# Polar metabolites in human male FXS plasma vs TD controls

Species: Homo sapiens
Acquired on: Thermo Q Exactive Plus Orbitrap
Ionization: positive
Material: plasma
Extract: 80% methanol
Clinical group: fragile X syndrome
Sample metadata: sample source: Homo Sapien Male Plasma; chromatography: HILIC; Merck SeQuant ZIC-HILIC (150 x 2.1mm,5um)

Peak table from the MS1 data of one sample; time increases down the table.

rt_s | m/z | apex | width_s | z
113 | 263.237 | 2.5e5 | 11 | -
113 | 790.572 | 2.3e5 | 17 | -
113 | 226.180 | 1.9e5 | 11 | -
113 | 86.727 | 1.7e5 | 10 | -
113 | 537.414 | 1.6e5 | 11 | -
113 | 451.378 | 1.6e5 | 10 | -
113 | 716.520 | 1.6e5 | 7 | -
113 | 84.061 | 1.5e5 | 6 | -
113 | 780.585 | 1.4e5 | 14 | -
113 | 433.367 | 1.3e5 | 9 | -
113 | 207.174 | 1.2e5 | 11 | -
114 | 754.538 | 3.9e5 | 13 | 1
114 | 299.138 | 3.8e5 | 10 | -
114 | 539.430 | 3.3e5 | 10 | 1
114 | 133.101 | 3.3e5 | 13 | -
114 | 89.730 | 3.1e5 | 10 | -
114 | 467.372 | 2.9e5 | 13 | -
114 | 465.357 | 2.8e5 | 11 | 1
114 | 822.634 | 2.7e5 | 28 | 1
114 | 251.200 | 2.3e5 | 13 | -
114 | 770.565 | 2.1e5 | 11 | 1
114 | 491.372 | 2.1e5 | 10 | -
114 | 493.389 | 1.9e5 | 14 | 1
114 | 820.583 | 1.7e5 | 10 | 1
114 | 89.617 | 1.5e5 | 11 | -
114 | 501.393 | 1.5e5 | 10 | -
114 | 778.536 | 1.5e5 | 13 | -
114 | 536.430 | 1.3e5 | 11 | -
114 | 501.284 | 1.2e5 | 8 | -
114 | 189.891 | 1.1e5 | 13 | -
114 | 742.537 | 1.1e5 | 13 | -
114 | 822.596 | 1.1e5 | 11 | -
114 | 512.431 | 1.0e5 | 7 | -
114 | 135.117 | 9.1e4 | 18 | -
114 | 468.389 | 8.8e4 | 16 | -
114 | 189.164 | 8.6e4 | 7 | -
114 | 482.384 | 7.6e4 | 9 | -
114 | 480.368 | 7.2e4 | 6 | -
116 | 87.511 | 4.1e5 | 7 | -
116 | 830.569 | 3.8e5 | 13 | 1
116 | 746.603 | 3.7e5 | 17 | 1
116 | 300.198 | 3.2e5 | 7 | -
116 | 818.603 | 2.9e5 | 13 | 1
116 | 223.169 | 2.5e5 | 14 | -
116 | 421.317 | 2.4e5 | 7 | -
116 | 277.216 | 2.3e5 | 16 | -
116 | 769.555 | 2.3e5 | 13 | -
116 | 189.640 | 2.3e5 | 16 | -
116 | 665.245 | 2.1e5 | 14 | -
116 | 149.096 | 1.9e5 | 16 | -
116 | 535.399 | 1.7e5 | 11 | -
116 | 517.280 | 1.6e5 | 9 | -
116 | 189.112 | 1.6e5 | 13 | -
116 | 510.415 | 1.5e5 | 8 | -
116 | 463.341 | 1.5e5 | 10 | -
116 | 517.388 | 1.5e5 | 13 | -
116 | 90.290 | 1.4e5 | 6 | -
116 | 149.132 | 1.3e5 | 11 | -
116 | 209.153 | 1.3e5 | 16 | -
116 | 848.650 | 1.2e5 | 8 | -
116 | 195.640 | 1.2e5 | 14 | -
116 | 88.289 | 1.2e5 | 14 | -
116 | 526.410 | 1.2e5 | 11 | -
116 | 800.614 | 1.2e5 | 14 | -
116 | 824.612 | 9.3e4 | 7 | -
116 | 87.622 | 9.3e4 | 13 | -
116 | 561.413 | 8.7e4 | 10 | -
116 | 85.174 | 8.7e4 | 16 | -
116 | 740.556 | 8.4e4 | 7 | -
116 | 92.733 | 8.3e4 | 7 | -
117 | 84.620 | 4.4e5 | 14 | -
117 | 293.190 | 3.8e5 | 10 | 2
117 | 87.062 | 3.5e5 | 14 | -
117 | 95.086 | 2.4e5 | 18 | -
117 | 303.231 | 2.2e5 | 10 | -
117 | 706.537 | 2.1e5 | 11 | -
117 | 311.305 | 1.9e5 | 11 | -
117 | 584.262 | 1.5e5 | 8 | -
117 | 438.378 | 1.5e5 | 13 | -
117 | 147.080 | 1.4e5 | 7 | -
117 | 499.269 | 1.4e5 | 11 | -
117 | 416.227 | 1.2e5 | 6 | -
117 | 439.341 | 9.1e4 | 7 | -
117 | 351.179 | 8.8e4 | 10 | -
117 | 81.394 | 8.5e4 | 8 | -
119 | 123.117 | 4.2e5 | 11 | -
119 | 746.567 | 3.3e5 | 16 | 1
119 | 798.596 | 2.6e5 | 13 | -
119 | 353.195 | 2.5e5 | 13 | -
119 | 447.346 | 1.8e5 | 11 | -
119 | 460.269 | 1.6e5 | 7 | -
119 | 333.205 | 1.4e5 | 9 | -
119 | 229.143 | 1.3e5 | 10 | -
119 | 171.101 | 1.2e5 | 16 | -
119 | 197.117 | 1.2e5 | 7 | -
119 | 449.362 | 1.1e5 | 14 | -
119 | 135.080 | 1.0e5 | 13 | -
119 | 321.242 | 9.3e4 | 7 | -
119 | 161.132 | 7.5e4 | 13 | -
120 | 91.055 | 4.7e5 | 26 | -
120 | 121.065 | 4.0e5 | 11 | -
120 | 267.122 | 3.9e5 | 10 | -
120 | 159.065 | 3.1e5 | 9 | -
120 | 109.101 | 3.1e5 | 11 | -
120 | 119.086 | 3.0e5 | 14 | -
120 | 269.226 | 2.3e5 | 14 | -
120 | 211.133 | 1.8e5 | 11 | -
120 | 772.617 | 1.7e5 | 20 | 1
120 | 137.096 | 1.7e5 | 9 | -
120 | 369.169 | 1.5e5 | 7 | -
120 | 718.573 | 1.4e5 | 18 | -
120 | 518.311 | 1.3e5 | 10 | -
120 | 115.075 | 1.2e5 | 14 | -
120 | 81.070 | 1.1e5 | 21 | -
120 | 109.065 | 1.1e5 | 10 | -
120 | 151.112 | 9.8e4 | 16 | -
120 | 75.100 | 9.1e4 | 13 | -
121 | 123.080 | 4.1e5 | 14 | -
121 | 232.136 | 3.2e5 | 9 | -
121 | 118.065 | 3.0e5 | 20 | -
121 | 209.059 | 2.5e5 | 9 | -
121 | 258.116 | 1.9e5 | 6 | -
121 | 465.284 | 1.9e5 | 11 | -
121 | 249.184 | 1.8e5 | 13 | -
121 | 121.101 | 1.8e5 | 20 | -
121 | 119.049 | 1.5e5 | 14 | -
121 | 107.086 | 1.3e5 | 18 | -
121 | 221.153 | 1.3e5 | 16 | -
121 | 195.138 | 1.2e5 | 7 | -
121 | 99.044 | 9.9e4 | 11 | -
121 | 170.096 | 9.2e4 | 6 | -
121 | 179.106 | 8.4e4 | 13 | -
121 | 147.065 | 8.4e4 | 9 | -
123 | 316.211 | 3.8e5 | 10 | -
123 | 97.065 | 2.3e5 | 14 | -
123 | 401.159 | 2.2e5 | 13 | -
123 | 228.195 | 2.2e5 | 21 | -
123 | 283.117 | 1.6e5 | 11 | -
123 | 255.159 | 1.5e5 | 7 | -
123 | 281.101 | 1.4e5 | 9 | -
123 | 111.081 | 1.4e5 | 14 | -
123 | 312.159 | 1.3e5 | 7 | -
123 | 172.169 | 1.2e5 | 7 | -
123 | 141.091 | 7.5e4 | 10 | -
123 | 129.055 | 6.9e4 | 10 | -
124 | 218.121 | 3.9e5 | 7 | -
124 | 183.078 | 3.6e5 | 9 | -
124 | 78.174 | 2.5e5 | 13 | -
124 | 528.308 | 2.3e5 | 9 | -
124 | 727.573 | 1.8e5 | 9 | -
124 | 759.631 | 1.8e5 | 28 | -
124 | 809.650 | 1.5e5 | 14 | -
124 | 442.160 | 1.4e5 | 7 | -
124 | 403.174 | 1.3e5 | 9 | -
124 | 332.279 | 1.2e5 | 6 | -
124 | 269.100 | 1.1e5 | 26 | -
126 | 572.370 | 4.3e5 | 14 | 1
126 | 730.592 | 3.7e5 | 21 | -
126 | 552.402 | 2.6e5 | 14 | -
126 | 428.373 | 2.0e5 | 6 | -
126 | 518.493 | 1.9e5 | 40 | -
126 | 113.060 | 1.6e5 | 13 | -
126 | 78.286 | 1.1e5 | 10 | -
127 | 279.093 | 2.9e5 | 10 | -
127 | 732.606 | 2.0e5 | 18 | -
127 | 504.308 | 1.3e5 | 7 | -
128 | 549.373 | 4.1e5 | 6 | -
128 | 506.360 | 3.6e5 | 10 | -
128 | 814.685 | 3.0e5 | 34 | 1
128 | 538.386 | 2.4e5 | 11 | -
128 | 448.341 | 2.2e5 | 10 | -
128 | 218.154 | 1.5e5 | 9 | -
128 | 131.091 | 1.3e5 | 11 | -
128 | 268.263 | 1.3e5 | 16 | -
128 | 422.325 | 1.1e5 | 9 | -
130 | 399.358 | 3.2e5 | 13 | -
130 | 757.620 | 2.4e5 | 28 | -
130 | 502.329 | 2.3e5 | 11 | -
130 | 289.118 | 2.3e5 | 11 | -
130 | 130.083 | 1.9e5 | 14 | -
130 | 450.357 | 1.8e5 | 11 | -
130 | 438.298 | 1.6e5 | 14 | -
130 | 464.312 | 8.6e4 | 10 | -
131 | 398.325 | 1.8e5 | 16 | -
131 | 140.011 | 1.7e5 | 26 | -
131 | 71.072 | 1.4e5 | 14 | -
131 | 495.988 | 1.3e5 | 11 | -
131 | 504.338 | 1.2e5 | 9 | -
131 | 130.587 | 1.1e5 | 10 | -
133 | 785.648 | 3.7e5 | 28 | -
133 | 272.258 | 3.0e5 | 10 | -
133 | 401.345 | 2.9e5 | 11 | -
133 | 558.295 | 1.7e5 | 16 | -
133 | 536.370 | 1.4e5 | 13 | -
133 | 300.289 | 1.4e5 | 16 | -
133 | 478.311 | 1.2e5 | 11 | -
134 | 731.604 | 4.6e5 | 30 | -
134 | 230.248 | 2.2e5 | 9 | -
134 | 496.697 | 1.6e5 | 10 | -
134 | 124.334 | 1.6e5 | 11 | -
